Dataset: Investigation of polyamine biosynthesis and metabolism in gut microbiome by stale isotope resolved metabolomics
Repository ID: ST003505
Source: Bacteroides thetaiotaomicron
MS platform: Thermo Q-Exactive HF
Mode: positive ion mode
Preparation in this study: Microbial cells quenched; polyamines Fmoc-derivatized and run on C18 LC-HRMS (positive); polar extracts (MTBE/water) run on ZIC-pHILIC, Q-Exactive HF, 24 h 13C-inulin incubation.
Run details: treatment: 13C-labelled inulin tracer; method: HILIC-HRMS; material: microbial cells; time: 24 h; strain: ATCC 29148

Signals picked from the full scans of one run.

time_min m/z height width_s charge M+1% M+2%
6.82 460.2332 1.1e6 15 1 21 -
6.82 416.2865 8.1e5 18 1 22 -
6.82 339.1760 7.3e5 36 - - -
6.82 487.1780 3.3e5 10 1 29 -
6.82 385.2555 3.2e5 31 - - -
6.82 273.1555 2.9e5 12 - - -
6.85 371.2285 1.1e6 21 - - -
6.86 137.0457 2.9e5 3 - - -
6.87 166.0862 1.9e6 3 - - -
6.88 118.0938 5.3e5 4 - - -
6.88 102.1281 2.0e6 5 - - -
6.88 375.2058 3.0e5 17 - - -
6.89 118.0919 2.0e6 3 - - -
6.89 117.9434 4.7e5 11 - - -
6.89 118.4587 4.4e5 11 - - -
6.89 457.4266 3.2e5 16 - - -
6.90 118.0813 1.8e6 10 - - -
6.90 118.0796 8.9e5 7 - - -
6.91 118.1743 5.5e5 2 - - -
6.92 119.0835 1.3e6 10 - - -
6.92 117.9972 8.2e5 7 - - -
6.92 202.0821 5.2e5 16 - - -
6.92 411.2348 4.9e5 15 - - -
6.92 118.2303 2.9e5 10 - - -
6.93 456.4238 1.7e6 36 - - -
6.93 348.1764 9.2e5 24 1 18 -
6.93 118.1761 5.4e5 6 - - -
6.93 454.3021 4.1e5 21 1 33 -
6.93 118.0957 3.4e5 5 - - -
6.93 359.1752 2.6e5 14 - - -
6.94 610.2825 5.2e5 23 1 33 -
6.94 356.2177 4.7e5 29 - - -
6.94 118.2282 3.0e5 10 - - -
6.95 198.1236 7.3e5 26 1 12 -
6.97 133.1336 3.1e6 14 1 7 -
6.97 117.7158 6.2e5 10 - - -
6.97 118.4586 5.9e5 10 - - -
6.97 186.2216 4.1e5 23 - - -
6.97 304.8747 3.8e5 2 - - -
6.97 235.1651 2.9e5 17 - - -
6.97 200.1029 2.7e5 22 - - -
6.98 485.3079 1.3e6 16 1 24 -
6.98 455.2245 1.0e6 22 - - -
6.98 473.3079 9.0e5 13 - - -
6.98 304.8696 4.6e5 8 - - -
6.98 542.7908 3.4e5 22 - - -
6.99 170.0923 1.6e6 20 1 11 -
6.99 243.1087 1.6e6 35 - - -
6.99 358.1717 1.3e6 27 - - -
6.99 344.1339 8.9e5 21 1 21 -
6.99 331.2336 7.5e5 24 - - -
7.00 118.1589 2.7e6 2 1 6 -
7.00 118.0814 2.7e6 10 - - -
7.00 118.0127 1.9e6 4 1 7 -
7.00 118.0754 4.0e5 4 - - -
7.00 200.1757 3.8e5 16 - - -
7.00 60.0451 3.4e5 78 - - -
7.00 505.7304 3.0e5 25 - - -
7.02 118.1605 9.6e5 4 1 16 -
7.02 375.2235 3.0e5 13 - - -
7.03 166.0862 2.3e6 3 1 16 -
7.03 86.0969 1.6e6 2 - - -
7.03 118.0147 7.8e5 8 - - -
7.03 552.2297 3.7e5 23 - - -
7.03 554.2641 2.5e5 13 - - -
7.04 118.0817 2.3e6 8 - - -
7.04 243.1576 1.2e6 21 2 37 -
7.04 145.0972 4.8e5 26 - - -
7.04 118.1755 3.5e5 7 - - -
7.04 136.1063 3.0e5 15 - - -
7.05 117.9981 6.0e5 5 - - -
7.05 351.1735 4.0e5 20 - - -
7.05 456.2280 3.8e5 12 - - -
7.05 285.1555 3.5e5 19 - - -
7.06 630.3241 2.6e5 21 - - -
7.07 118.0898 3.2e6 8 - - -
7.08 102.1281 2.3e6 10 - - -
7.08 121.0875 9.9e5 7 - - -
7.08 249.1450 8.7e5 23 - - -
7.08 341.1565 6.2e5 21 - - -
7.08 304.1863 4.1e5 26 - - -
7.08 472.2035 3.6e5 17 1 33 -
7.08 581.8142 2.6e5 15 - - -
7.09 343.1609 2.8e6 24 - - -
7.09 118.0823 2.1e6 5 - - -
7.09 361.2442 3.3e5 24 - - -
7.09 474.3114 3.0e5 14 - - -
7.10 522.2192 6.0e5 19 - - -
7.10 332.1926 5.5e5 23 - - -
7.10 541.2488 3.2e5 12 - - -
7.10 118.0973 3.1e5 8 - - -
7.13 601.2956 2.6e5 24 - - -
7.14 228.1160 8.7e5 32 2 25 -
7.14 281.1354 5.5e5 11 - - -
7.14 130.6021 5.4e5 18 - - -
7.15 144.6051 9.0e5 20 - - -
7.15 344.1646 4.2e5 24 - - -
7.16 269.1355 1.6e6 12 1 11 -
7.16 130.1590 1.3e6 4 - - -
7.16 84.0813 7.5e5 22 - - -
7.17 289.2064 8.0e5 22 - - -
7.17 245.1606 3.9e5 11 - - -
7.17 250.1529 3.5e5 23 - - -
7.18 116.0646 9.9e5 16 - - -
7.18 303.1058 3.0e5 8 - - -
7.20 318.1657 9.4e5 24 - - -
7.21 153.0600 1.5e6 14 - - -
7.21 153.0539 4.9e5 12 - - -
7.21 145.0607 2.9e5 15 - - -
7.22 274.0919 1.1e6 23 1 14 -
7.23 428.2615 1.7e6 14 1 20 8
7.23 166.0723 1.3e6 13 1 8 -
7.23 334.1605 9.8e5 27 - - -
7.23 488.2346 9.2e5 17 1 30 -
7.23 553.2610 7.2e5 25 - - -
7.23 144.1382 5.8e5 14 - - -
7.24 116.0657 1.7e6 8 - - -
7.25 230.1134 2.0e6 25 - - -
7.25 407.1657 3.1e5 12 - - -
7.26 120.0842 5.8e5 5 - - -
7.26 277.1342 4.5e5 13 - - -
7.26 337.1602 2.8e5 23 - - -
7.28 117.0679 1.3e6 7 - - -
7.28 268.1231 4.6e5 12 - - -
7.29 102.1281 3.1e6 15 - - -
7.30 116.0654 2.6e6 8 - - -
7.30 198.0889 1.5e6 18 - - -
7.30 59.0611 5.4e5 31 - - -
7.31 116.0005 1.7e6 3 - - -
7.31 181.0970 1.4e6 18 - - -
7.31 127.1230 1.1e6 17 1 10 -
7.33 410.6950 3.2e5 28 2 53 -
7.34 344.1813 8.8e5 23 - - -
7.34 317.1452 6.6e5 20 - - -
7.34 615.2799 2.9e5 21 - - -
7.36 304.8720 4.3e5 8 - - -
7.37 120.0842 6.9e5 9 - - -
7.38 236.1504 2.8e5 16 - - -
7.40 116.0658 3.1e6 14 - - -
7.40 118.0750 2.3e6 23 - - -
7.40 115.7095 9.0e5 13 - - -
7.40 116.4334 8.2e5 13 - - -
7.41 102.1281 3.1e6 4 - - -
7.41 72.0814 1.6e6 7 - - -
7.41 385.0730 7.1e5 16 - - -
7.41 114.0551 4.1e5 23 - - -
7.42 309.6657 1.1e6 16 - - -
7.42 270.6296 4.6e5 17 - - -
7.42 292.1024 2.5e5 22 - - -
7.43 117.1388 2.4e6 16 1 9 -
7.43 354.2020 3.0e5 19 - - -
7.44 120.0843 7.9e5 11 - - -
7.44 391.1819 5.4e5 25 - - -
7.44 229.0930 2.8e5 13 - - -
7.45 117.0679 2.0e6 12 1 10 -
7.45 71.0692 4.1e5 13 - - -
7.46 618.3240 8.1e5 19 - - -
7.46 217.1182 4.9e5 22 - - -
7.47 275.1347 4.1e5 24 - - -
7.47 310.1672 3.7e5 22 - - -
7.47 157.0972 2.8e5 8 - - -
7.48 163.0712 1.0e6 20 - - -
7.49 115.9988 2.3e6 5 - - -
7.49 454.4081 1.2e6 25 1 11 -
7.49 401.2027 2.8e5 12 - - -
7.50 116.1415 3.1e6 3 - - -
7.50 116.0766 2.9e6 5 - - -
7.50 116.0008 1.9e6 3 - - -
7.50 116.0776 1.5e6 3 - - -
7.50 306.0482 6.2e5 14 - - -
7.50 469.7139 6.0e5 19 2 42 -
7.51 115.9838 1.2e6 3 - - -
7.51 116.1563 1.1e6 3 - - -
7.51 327.1581 4.3e5 30 1 25 -
7.51 202.0821 3.9e5 15 - - -
7.51 117.0679 1.8e6 7 - - -
7.51 245.1243 1.6e6 19 1 10 -
7.51 304.1500 1.5e6 53 - - -
7.51 305.1342 7.4e5 17 - - -
7.51 116.0808 6.8e5 3 - - -
7.51 582.3242 6.4e5 16 1 36 -
7.51 291.6656 4.9e5 17 - - -
7.51 619.3270 3.3e5 17 - - -
7.52 287.1430 3.8e5 20 - - -
7.52 226.1548 3.6e5 16 - - -
7.53 344.1450 2.6e5 17 - - -
7.57 115.9314 4.8e5 4 - - -
7.58 528.3134 7.6e5 17 - - -
7.58 264.1628 7.0e5 19 - - -
7.58 270.1194 2.6e5 15 - - -
7.59 116.1431 7.4e5 2 - - -
7.60 123.0442 1.3e6 6 - - -
7.60 115.9999 8.6e5 4 - - -
7.60 304.8696 4.4e5 7 - - -
7.61 527.3185 4.4e5 18 - - -
7.61 297.1443 2.9e5 6 - - -
7.61 135.0679 2.6e5 18 - - -
7.61 418.2657 2.6e5 32 - - -
7.62 91.0547 4.6e5 5 - - -
7.64 317.6633 3.2e5 15 - - -
